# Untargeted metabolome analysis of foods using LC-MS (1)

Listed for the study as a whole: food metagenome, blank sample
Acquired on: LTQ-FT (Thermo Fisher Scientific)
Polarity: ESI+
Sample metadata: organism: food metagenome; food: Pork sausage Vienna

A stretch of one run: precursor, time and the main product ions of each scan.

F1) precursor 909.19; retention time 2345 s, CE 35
245.8587, 16; 327.7365, 14; 459.1397, 27; 467.3198, 9; 528.7482, 13; 575.0684, 65; 588.2887, 19; 640.0153, 10; 641.0783, 11; 643.1663, 100; 655.3986, 14; 660.1185, 39; 684.7761, 27; 731.6100, 13; 846.9241, 62; 859.8752, 63; 878.3261, 75; 881.2047, 80

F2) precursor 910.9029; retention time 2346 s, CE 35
457.0313, 18; 659.4521, 17; 730.2256, 31; 852.6693, 30; 862.1768, 99; 873.9313, 83; 875.2172, 25; 877.2500, 21; 880.7469, 30; 881.4024, 24; 885.0532, 25; 886.0288, 22; 891.2805, 100; 892.2514, 32

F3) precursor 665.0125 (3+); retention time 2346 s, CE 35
578.4503, 11; 607.4500, 31; 613.3795, 100; 630.4378, 10; 632.2765, 29; 646.9221, 5; 653.3925, 7; 728.9592, 9; 749.7928, 6; 813.8998, 10; 814.7215, 18; 919.2481, 9; 947.8751, 6; 1756.8285, 7; 1927.1000, 17; 1960.2502, 8; 1973.8478, 17; 1985.3949, 20

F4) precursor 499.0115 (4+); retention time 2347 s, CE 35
455.9064, 6; 460.3367, 100; 474.6303, 8; 543.3295, 4; 613.3392, 26; 632.4306, 33

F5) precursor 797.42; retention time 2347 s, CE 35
328.0170, 6; 583.9208, 24; 660.3836, 7; 691.6337, 6; 706.2200, 38; 736.6036, 10; 739.2624, 24; 751.0568, 12; 759.4997, 20; 760.2015, 7; 761.5771, 7; 765.5921, 12; 767.6201, 9; 777.7975, 7; 778.6648, 15; 779.6063, 19; 780.3074, 8; 786.0397, 100

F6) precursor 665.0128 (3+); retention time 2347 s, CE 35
578.3347, 9; 607.2421, 28; 613.2715, 100; 626.3328, 11; 630.3381, 21; 632.2729, 30; 728.1028, 12; 728.8047, 33; 749.4518, 9; 805.1581, 9; 811.6257, 8; 813.8959, 13; 814.5059, 13; 836.8148, 11; 919.1680, 17; 947.7811, 18; 1945.6296, 17; 1987.7780, 12

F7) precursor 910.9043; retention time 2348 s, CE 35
457.2351, 37; 659.3712, 58; 690.9244, 43; 730.2292, 37; 808.2369, 36; 838.2220, 40; 844.6009, 32; 846.2391, 47; 861.9809, 100; 874.0925, 37; 880.5173, 97; 882.6183, 75; 884.2989, 33; 888.1658, 32; 892.0190, 51; 892.9850, 59; 893.9793, 62; 897.6616, 51

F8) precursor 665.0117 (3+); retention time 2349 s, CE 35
577.9647, 8; 578.7708, 10; 607.3527, 26; 613.3179, 100; 613.9932, 18; 626.2787, 14; 630.2021, 19; 632.2807, 23; 633.0076, 12; 728.9382, 12; 814.3157, 28; 919.2507, 15; 947.7898, 9; 948.5753, 8; 1811.8464, 11; 1878.9364, 8; 1978.4392, 8; 1980.9476, 10

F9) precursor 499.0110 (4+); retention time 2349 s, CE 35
455.7893, 6; 460.2773, 100; 474.3873, 5; 613.2612, 21; 632.3624, 31

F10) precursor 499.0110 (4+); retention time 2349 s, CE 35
455.8639, 5; 460.3356, 100; 474.6593, 7; 613.4235, 27; 632.2379, 18; 632.9368, 5; 1965.8439, 17; 1971.6902, 17

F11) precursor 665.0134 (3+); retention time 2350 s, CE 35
578.2772, 9; 607.3015, 24; 613.3008, 100; 626.2719, 7; 630.3588, 13; 632.2728, 26; 649.3693, 6; 685.0503, 8; 728.4611, 27; 729.1747, 9; 749.8099, 13; 811.7385, 11; 814.2118, 21; 836.4474, 8; 919.3487, 12; 938.5510, 5; 947.8215, 15; 1978.7679, 6

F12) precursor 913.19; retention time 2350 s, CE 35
298.1075, 12; 328.2126, 11; 457.2601, 12; 697.1750, 29; 709.7803, 15; 725.7328, 11; 730.0623, 14; 794.0842, 25; 801.4412, 15; 803.7527, 60; 823.2274, 19; 864.4409, 47; 870.2111, 43; 876.4755, 48; 880.1481, 39; 882.3244, 16; 884.6447, 24; 893.3058, 100

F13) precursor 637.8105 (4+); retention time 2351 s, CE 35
586.5358, 9; 624.8755, 23; 629.1605, 100; 710.6391, 5; 743.1650, 8; 747.0938, 10; 754.1351, 6; 781.6753, 32; 804.8070, 7; 810.6014, 26; 825.4100, 6; 1910.1324, 8; 1931.2057, 23; 1945.1776, 14; 1977.0948, 5; 1985.1398, 6; 1987.5590, 13; 1991.4974, 9

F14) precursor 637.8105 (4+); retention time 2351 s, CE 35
432.1962, 7; 586.5532, 9; 594.8628, 8; 624.7250, 23; 628.9647, 100; 686.9192, 6; 692.0316, 6; 738.8765, 6; 747.0453, 12; 748.5930, 7; 775.7535, 7; 781.6118, 45; 804.8304, 7; 810.6419, 32; 825.6789, 9; 1971.8601, 5; 1985.2123, 6; 1989.2628, 9

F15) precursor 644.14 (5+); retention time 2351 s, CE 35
465.9070, 24; 537.2083, 16; 611.6274, 14; 617.1575, 19; 689.7736, 20; 698.6297, 42; 727.2464, 29; 751.8547, 22; 755.9092, 100; 756.5710, 33; 759.7050, 38; 779.2046, 16; 805.1125, 22; 869.6495, 21; 870.4566, 24; 925.2805, 17; 933.7751, 18; 1970.6466, 19

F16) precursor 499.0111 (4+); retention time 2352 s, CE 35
455.8580, 6; 460.2772, 100; 474.4913, 9; 613.3708, 29; 632.3459, 26

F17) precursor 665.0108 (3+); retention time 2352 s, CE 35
607.4308, 28; 613.2398, 100; 626.4896, 19; 632.0618, 26; 728.7767, 18; 749.5770, 16; 814.4913, 33; 836.7724, 21; 870.7486, 21; 918.8984, 16; 947.6357, 16; 1947.5743, 99; 1948.9916, 48; 1963.0079, 22; 1972.2371, 15; 1984.7043, 23; 1986.6565, 21; 1991.5111, 55

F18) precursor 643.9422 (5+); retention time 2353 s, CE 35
465.8579, 23; 537.3783, 9; 569.9830, 9; 660.5324, 9; 698.0226, 11; 699.1331, 16; 727.2577, 19; 756.0148, 100; 759.8867, 39; 778.5078, 12; 781.0141, 11; 805.2653, 15; 807.6004, 11; 824.1776, 21; 869.7377, 38; 870.7476, 13; 925.3712, 12; 1944.2535, 11

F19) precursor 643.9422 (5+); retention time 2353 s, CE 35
465.9666, 24; 617.0444, 16; 699.3680, 13; 727.1137, 18; 727.8415, 12; 751.7035, 11; 756.0954, 100; 759.6547, 11; 780.8258, 13; 805.1076, 26; 824.3555, 22; 869.9434, 26; 925.3977, 12; 1934.8375, 20; 1964.1204, 12; 1967.3273, 13; 1970.3612, 14; 1989.3829, 14

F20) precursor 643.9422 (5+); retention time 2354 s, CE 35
689.7870, 22; 698.0000, 14; 698.9973, 28; 727.4345, 26; 755.5311, 28; 756.1520, 100; 759.4915, 18; 760.2531, 15; 778.8209, 17; 780.9318, 14; 804.4698, 15; 805.3455, 26; 824.1158, 17; 869.6894, 29; 925.2556, 15; 933.7559, 14; 1940.1316, 25; 1988.3312, 30

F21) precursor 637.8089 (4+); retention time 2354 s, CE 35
586.5479, 8; 608.4523, 9; 625.0551, 15; 629.1015, 100; 686.8572, 5; 693.1362, 6; 747.1821, 13; 748.5056, 11; 775.8929, 5; 781.6077, 23; 782.2244, 13; 810.8940, 32; 826.1122, 5; 1667.1510, 8; 1850.6639, 14; 1860.4465, 5; 1923.7428, 15; 1962.7555, 23

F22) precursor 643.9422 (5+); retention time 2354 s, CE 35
465.8494, 11; 570.1158, 11; 618.3949, 16; 689.6071, 15; 698.4240, 12; 699.3873, 20; 727.4591, 27; 756.1284, 100; 759.7692, 34; 780.8672, 23; 805.2309, 24; 807.8519, 15; 824.0660, 18; 869.9509, 20; 925.2781, 11; 933.8667, 17; 1976.0695, 20; 1994.6708, 57

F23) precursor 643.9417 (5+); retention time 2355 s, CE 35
616.9930, 19; 689.6652, 16; 698.2924, 12; 727.3017, 17; 728.3262, 11; 755.5901, 10; 756.2584, 100; 759.7273, 16; 760.5073, 12; 780.9314, 10; 805.5275, 17; 824.1351, 14; 869.8150, 30; 925.2378, 11; 933.7787, 11; 947.5144, 11; 1920.4144, 34; 1952.5548, 49

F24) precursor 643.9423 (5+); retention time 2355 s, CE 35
374.4820, 10; 466.1887, 10; 610.5638, 11; 617.0099, 14; 689.6119, 10; 690.2354, 10; 698.6541, 19; 727.2491, 25; 756.1208, 100; 759.7374, 26; 779.0317, 10; 804.8481, 14; 805.7166, 14; 808.0515, 10; 824.1892, 13; 869.9233, 21; 925.3132, 11; 933.6258, 10

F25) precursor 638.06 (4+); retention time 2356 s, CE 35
603.6922, 7; 608.3148, 13; 624.7663, 18; 629.0933, 100; 629.9934, 5; 693.5516, 4; 710.6533, 5; 747.1940, 10; 748.5076, 4; 776.2297, 6; 781.6224, 33; 805.0345, 7; 810.6980, 30; 835.8810, 5; 1924.1686, 8; 1947.8168, 6

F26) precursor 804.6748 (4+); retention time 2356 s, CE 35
661.0898, 15; 698.2602, 34; 759.8691, 42; 778.7792, 16; 786.3513, 21; 869.6262, 17; 870.3450, 23; 924.8557, 21; 925.8066, 19; 933.9805, 16; 969.3061, 16; 1001.7085, 27; 1007.6509, 100; 1008.5373, 21; 1930.2878, 19; 1976.6340, 65; 1989.5138, 68; 1995.9266, 22

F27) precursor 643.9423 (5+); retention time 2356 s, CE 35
465.9213, 14; 610.6650, 19; 689.8505, 16; 727.6450, 25; 755.9713, 83; 756.7403, 25; 759.9015, 34; 805.0370, 20; 806.3954, 15; 869.8297, 28; 870.9236, 14; 1843.5037, 13; 1907.1210, 18; 1968.8698, 15; 1973.9147, 14; 1977.2098, 27; 1986.9740, 18; 1997.2030, 100

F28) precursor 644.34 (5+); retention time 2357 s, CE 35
465.8843, 5; 617.3001, 6; 689.5850, 10; 727.6590, 5; 756.0422, 41; 760.1007, 12; 778.9809, 7; 780.8686, 7; 805.3949, 14; 869.7288, 12; 925.4968, 5; 1639.5963, 12; 1891.7396, 5; 1932.8973, 6; 1936.0109, 7; 1980.0284, 8; 1990.2958, 100; 1993.7937, 6

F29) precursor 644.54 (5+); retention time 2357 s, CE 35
374.4305, 12; 466.0047, 21; 537.2157, 10; 570.2239, 10; 689.9514, 12; 698.8563, 16; 699.5290, 12; 727.4391, 16; 755.5685, 21; 756.2145, 100; 759.4592, 19; 760.3605, 14; 778.8196, 19; 780.9259, 13; 804.9005, 14; 824.1983, 17; 869.8044, 27; 870.6904, 12

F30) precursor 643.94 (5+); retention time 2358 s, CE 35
374.5432, 14; 466.0297, 16; 537.4432, 14; 617.4937, 14; 689.0561, 13; 728.0710, 13; 755.9220, 68; 759.8782, 23; 778.5836, 18; 805.0215, 20; 869.5789, 16; 870.2416, 14; 933.9368, 22; 1949.2201, 23; 1978.9042, 100; 1980.0984, 33; 1986.2838, 38; 1988.8048, 15

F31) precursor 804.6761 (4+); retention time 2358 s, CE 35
698.2950, 32; 756.1973, 28; 759.8693, 63; 869.5967, 43; 925.1799, 44; 933.9422, 40; 969.3610, 25; 1007.4851, 87; 1008.3102, 41; 1033.9729, 28; 1040.8083, 35; 1892.2936, 53; 1896.6952, 37; 1912.3127, 25; 1916.8715, 59; 1950.2322, 51; 1968.1823, 100; 1993.2395, 65

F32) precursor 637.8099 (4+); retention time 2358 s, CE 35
586.5087, 4; 608.3719, 8; 624.9977, 12; 629.1711, 100; 690.8193, 7; 693.1608, 6; 720.0948, 4; 776.1883, 12; 781.7626, 37; 810.7838, 20; 1937.3944, 4; 1972.5100, 16; 1975.8846, 9; 1994.9640, 7

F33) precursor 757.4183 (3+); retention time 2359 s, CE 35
399.3255, 19; 588.8581, 17; 692.5181, 39; 740.7311, 19; 789.5573, 100; 794.9020, 18; 821.4302, 18; 832.1680, 24; 844.7526, 20; 873.4553, 27; 966.6603, 74; 1845.0428, 26; 1913.5490, 18; 1945.0350, 19; 1949.5624, 17; 1955.9285, 18; 1971.3046, 80; 1981.4955, 64

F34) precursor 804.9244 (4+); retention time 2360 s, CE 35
698.2083, 33; 746.9920, 12; 750.6322, 13; 754.9520, 13; 869.4978, 13; 925.4144, 10; 926.4402, 10; 927.7751, 10; 931.9345, 12; 933.6524, 10; 969.0838, 11; 969.9846, 21; 1007.5538, 55; 1034.4507, 18; 1958.1405, 19; 1968.1368, 100; 1974.0935, 20; 1999.6711, 36

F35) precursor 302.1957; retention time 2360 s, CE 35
99.0145, 20; 140.9270, 43; 144.9953, 5; 158.8669, 25; 170.9472, 8; 243.1120, 100; 257.1887, 6; 284.1954, 8

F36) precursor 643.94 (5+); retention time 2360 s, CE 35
374.4722, 20; 570.3272, 18; 617.9775, 19; 619.3710, 21; 634.5218, 17; 698.9758, 21; 727.5041, 28; 751.5164, 18; 755.3622, 19; 756.1389, 96; 759.8491, 42; 804.7586, 19; 824.0262, 23; 869.8655, 47; 928.6634, 19; 933.8657, 22; 1978.8214, 100; 1992.7435, 25

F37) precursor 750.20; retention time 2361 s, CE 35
601.9373, 18; 606.6462, 16; 638.9802, 100; 675.1329, 20; 676.4554, 27; 688.8691, 24; 696.4023, 20; 703.1331, 24; 705.7565, 37; 708.1889, 23; 712.0378, 22; 712.9981, 20; 717.2532, 26; 721.9213, 36; 725.9803, 22; 732.5043, 40; 737.1918, 26; 739.0773, 24

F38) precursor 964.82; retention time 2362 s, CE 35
624.4160, 29; 735.9841, 23; 824.4051, 21; 831.9299, 20; 871.0331, 24; 882.1348, 42; 884.3035, 43; 888.5677, 34; 889.4939, 59; 895.6996, 27; 898.9560, 23; 913.1499, 21; 931.1107, 100; 932.2374, 82; 936.5797, 29; 944.9141, 46; 946.4827, 32; 947.5922, 23

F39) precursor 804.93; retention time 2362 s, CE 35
623.2208, 24; 680.6290, 18; 698.3912, 32; 725.1915, 33; 737.7545, 33; 746.9610, 52; 747.7281, 17; 749.5810, 24; 754.7040, 100; 756.3204, 15; 759.6612, 48; 763.6547, 18; 764.6804, 24; 782.9879, 22; 783.6343, 20; 789.2975, 60; 790.3775, 30; 792.8421, 15

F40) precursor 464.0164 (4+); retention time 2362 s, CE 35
534.8885, 6; 567.2407, 100

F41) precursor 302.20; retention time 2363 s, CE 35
98.9764, 44; 131.8809, 5; 158.9583, 28; 171.1908, 10; 243.1103, 100; 270.0959, 8; 283.9969, 27; 285.0389, 8; 295.8645, 6

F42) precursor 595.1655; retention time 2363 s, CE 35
287.2099, 4; 329.1331, 7; 431.2328, 19; 449.2499, 100; 565.0469, 5; 568.4421, 13; 577.0092, 4

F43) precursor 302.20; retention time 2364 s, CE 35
98.9666, 31; 140.8979, 52; 145.0168, 10; 158.9612, 21; 170.9551, 9; 243.1121, 100; 255.8264, 4; 270.1524, 7; 284.1807, 20; 285.2373, 7

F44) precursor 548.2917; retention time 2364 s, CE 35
189.0842, 6; 229.0726, 10; 302.2571, 12; 320.1951, 44; 330.2065, 55; 381.2394, 5; 399.2690, 70; 417.2258, 38; 433.0403, 8; 479.9118, 4; 494.2482, 8; 502.3711, 5; 512.2220, 100; 530.3383, 66

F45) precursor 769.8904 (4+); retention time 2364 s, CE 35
674.4391, 26; 675.3586, 20; 683.1959, 97; 683.9573, 15; 712.7006, 41; 720.3743, 17; 743.3412, 16; 857.2623, 100; 858.3843, 27; 869.3281, 30; 922.1622, 27; 953.9048, 32; 954.6866, 16; 960.0596, 70; 1869.8051, 15; 1926.1038, 16; 1959.8031, 19; 1965.1718, 59

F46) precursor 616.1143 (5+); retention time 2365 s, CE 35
720.2618, 26; 1947.6100, 100; 1954.0720, 20; 1990.6111, 6

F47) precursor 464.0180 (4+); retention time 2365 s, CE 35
425.6830, 4; 535.1538, 5; 567.2924, 100

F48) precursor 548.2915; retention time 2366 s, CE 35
188.9265, 14; 228.7805, 6; 258.3007, 6; 284.2619, 7; 302.2440, 9; 320.1853, 32; 330.1843, 49; 391.2787, 6; 399.2366, 100; 417.2224, 62; 493.8211, 11; 502.4556, 6; 503.8964, 5; 512.3184, 78; 517.4837, 6; 530.2108, 66; 536.5980, 15; 539.3700, 7

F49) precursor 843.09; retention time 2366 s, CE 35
597.2916, 24; 612.1969, 11; 733.4374, 20; 742.2907, 100; 743.2095, 11; 750.2387, 26; 756.9461, 12; 764.9951, 15; 768.8324, 13; 777.1044, 18; 797.4284, 12; 799.3852, 16; 806.6624, 13; 811.8525, 27; 813.1623, 23; 818.1623, 26; 825.4957, 19; 826.3259, 27

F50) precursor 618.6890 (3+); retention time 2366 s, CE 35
567.4160, 8; 599.9663, 6; 606.1843, 5; 661.5858, 7; 710.0883, 4; 752.2977, 9; 753.2299, 5; 801.8686, 6; 831.7170, 6; 850.3632, 100; 851.3565, 24

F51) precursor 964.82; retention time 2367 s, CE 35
407.2683, 48; 494.7721, 33; 597.7723, 38; 674.3472, 83; 729.5869, 51; 776.4457, 70; 786.7109, 77; 796.9307, 35; 830.4320, 33; 832.9172, 100; 851.3649, 32; 889.2634, 50; 895.2234, 32; 904.1301, 30; 908.6788, 38; 921.6960, 36; 934.5298, 51; 945.5449, 86

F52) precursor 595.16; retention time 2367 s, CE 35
431.1917, 12; 449.2546, 100; 577.2697, 4

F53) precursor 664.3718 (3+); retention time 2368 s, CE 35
588.5109, 8; 626.1280, 60; 648.7221, 5; 655.1510, 5; 728.1487, 12; 728.7626, 6; 744.3705, 6; 836.1821, 4; 882.0038, 14; 938.5322, 100; 1842.2118, 12; 1939.4695, 4; 1982.0790, 4; 1986.3895, 4

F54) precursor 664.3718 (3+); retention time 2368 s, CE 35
588.6315, 7; 616.8004, 5; 626.2761, 100; 686.5480, 5; 882.0108, 9; 938.5147, 65; 939.1148, 42; 1971.6581, 9; 1983.8280, 25

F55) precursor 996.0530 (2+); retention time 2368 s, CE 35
824.9736, 5; 865.0476, 7; 865.8279, 5; 873.6156, 6; 874.4933, 7; 882.3693, 13; 920.9720, 7; 924.6808, 12; 929.9564, 33; 930.7250, 23; 938.8380, 60; 939.6592, 11; 1884.3226, 6; 1908.5613, 27; 1912.4349, 9; 1945.2180, 11; 1965.7838, 16; 1971.6268, 100

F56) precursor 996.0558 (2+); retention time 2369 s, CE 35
825.4130, 10; 874.3077, 29; 921.8842, 19; 924.7802, 13; 929.8119, 41; 930.5951, 24; 938.8164, 70; 977.9480, 8; 978.7758, 9; 1222.8489, 12; 1423.0255, 8; 1890.8666, 8; 1929.1039, 17; 1951.6576, 100; 1970.3417, 35; 1971.9403, 31; 1982.6682, 15; 1987.9353, 16

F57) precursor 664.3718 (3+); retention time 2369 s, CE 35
588.5629, 6; 626.4089, 70; 874.9689, 5; 882.1346, 7; 882.8188, 6; 938.8412, 100; 939.6978, 16

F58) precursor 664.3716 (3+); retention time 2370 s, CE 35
616.9415, 5; 626.2415, 73; 882.0681, 6; 930.0588, 5; 938.7061, 100; 1946.0724, 6; 1963.4426, 8

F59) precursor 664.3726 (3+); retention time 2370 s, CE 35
588.4399, 5; 626.1299, 71; 728.2707, 5; 882.0224, 10; 929.9791, 8; 938.5433, 100; 1946.1952, 4

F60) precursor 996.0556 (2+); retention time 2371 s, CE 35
816.3397, 7; 873.8623, 19; 874.7201, 10; 882.0706, 12; 882.6766, 11; 921.2402, 18; 922.2373, 8; 924.6967, 10; 929.9802, 58; 930.7263, 22; 938.8342, 100; 939.6909, 8; 1222.6407, 7; 1843.5642, 11; 1945.6619, 8; 1953.7662, 9; 1979.3324, 13; 1981.9602, 11

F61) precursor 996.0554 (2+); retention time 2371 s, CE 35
816.8795, 5; 825.2037, 6; 838.7605, 4; 865.2628, 5; 874.3395, 9; 882.2053, 22; 921.3524, 19; 924.7653, 12; 929.9235, 52; 930.6884, 13; 938.7627, 100; 1222.5846, 8; 1606.0006, 6; 1895.6378, 7; 1944.5076, 5; 1961.5846, 17; 1983.3588, 10; 1985.6371, 37

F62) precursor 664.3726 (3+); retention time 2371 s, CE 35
588.6625, 6; 616.8687, 6; 626.4520, 65; 882.3347, 5; 938.8662, 100; 939.6658, 16; 1865.7766, 16; 1949.9708, 11; 1955.0729, 68

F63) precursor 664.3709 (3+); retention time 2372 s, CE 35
616.8320, 4; 626.2304, 72; 882.0533, 9; 929.9998, 6; 938.6746, 100; 1974.1121, 5

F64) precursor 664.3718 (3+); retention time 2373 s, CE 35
616.7491, 5; 626.1265, 68; 882.1435, 13; 929.8731, 5; 938.5646, 100; 1970.5726, 5

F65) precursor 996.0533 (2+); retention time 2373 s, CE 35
816.4738, 5; 825.1412, 5; 865.5553, 12; 873.5569, 6; 874.3855, 12; 882.3228, 15; 916.0109, 5; 921.2887, 14; 922.0736, 7; 924.6708, 10; 930.0684, 55; 930.8584, 14; 938.8303, 100; 939.6919, 5; 965.7529, 5; 1223.5911, 5; 1905.1161, 6; 1928.0535, 6

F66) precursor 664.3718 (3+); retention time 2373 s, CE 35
588.6902, 10; 626.2771, 100; 627.0093, 4; 825.1832, 6; 882.2521, 19; 930.0361, 7; 938.5347, 76; 939.1880, 76; 1976.2190, 7; 1977.8695, 4

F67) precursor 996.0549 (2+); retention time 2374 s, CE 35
811.0439, 5; 825.1144, 8; 865.7844, 7; 874.0161, 21; 882.0509, 15; 882.6953, 5; 912.3468, 4; 921.3230, 19; 924.6908, 17; 929.9645, 40; 930.6633, 12; 938.7792, 100; 978.2057, 5; 1223.5017, 5; 1421.7867, 6; 1605.9210, 5; 1768.6547, 4; 1950.8951, 4

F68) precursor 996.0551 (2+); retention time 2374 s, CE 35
865.3431, 15; 866.5026, 12; 874.2939, 32; 881.8192, 16; 882.8495, 19; 912.7642, 7; 921.1022, 10; 921.7180, 14; 924.9600, 20; 929.3429, 7; 930.0165, 59; 930.7004, 46; 938.8326, 100; 939.6079, 58; 1223.8857, 7; 1350.6349, 9; 1755.6906, 9; 1960.8490, 8

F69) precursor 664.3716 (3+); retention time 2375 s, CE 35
588.7064, 6; 617.0677, 5; 626.5053, 90; 882.5139, 12; 883.1597, 4; 930.5579, 10; 939.0463, 100; 939.7127, 43; 1938.6437, 17; 1943.7875, 18; 1962.7698, 8

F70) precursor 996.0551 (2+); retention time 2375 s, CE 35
816.9354, 8; 865.9513, 10; 874.3181, 19; 875.1919, 14; 882.6948, 27; 921.8307, 22; 922.7688, 10; 925.3804, 13; 930.4557, 54; 931.1766, 42; 932.0104, 9; 939.0195, 64; 939.7351, 100; 1223.7281, 8; 1224.8751, 7; 1422.8690, 8; 1919.2864, 7; 1984.9984, 11

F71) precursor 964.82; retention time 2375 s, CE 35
589.2362, 44; 744.1736, 84; 744.8983, 48; 745.5246, 41; 753.5816, 42; 810.3244, 80; 811.2816, 73; 846.3452, 40; 892.2151, 38; 899.6418, 41; 904.0482, 62; 913.5585, 100; 914.6473, 40; 923.0684, 84; 938.1731, 50; 939.5381, 57; 946.5115, 56; 948.1287, 54

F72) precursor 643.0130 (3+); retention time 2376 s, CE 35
457.3770, 32; 458.2033, 17; 507.7823, 42; 610.3123, 100; 620.8923, 12; 667.8618, 10; 687.4942, 11; 688.5485, 76; 752.9802, 11; 809.4651, 21; 810.1113, 13; 866.2601, 79; 913.5567, 52; 914.6233, 21; 1014.5969, 13; 1862.8254, 27; 1865.4182, 15; 1885.4528, 13

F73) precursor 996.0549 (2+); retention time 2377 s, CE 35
866.1317, 8; 866.7979, 6; 873.8964, 11; 874.6981, 16; 875.4297, 7; 882.3759, 24; 883.2076, 7; 921.4183, 15; 922.1836, 10; 924.7014, 9; 925.5646, 8; 929.9767, 40; 930.6608, 23; 938.8959, 100; 939.7063, 38; 1350.7841, 6; 1901.3473, 8; 1973.1429, 6

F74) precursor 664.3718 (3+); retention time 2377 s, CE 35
588.8564, 4; 626.5236, 69; 882.6644, 9; 939.1777, 100; 940.1562, 6; 1909.5050, 7; 1946.5294, 4; 1952.7958, 13; 1989.9050, 9
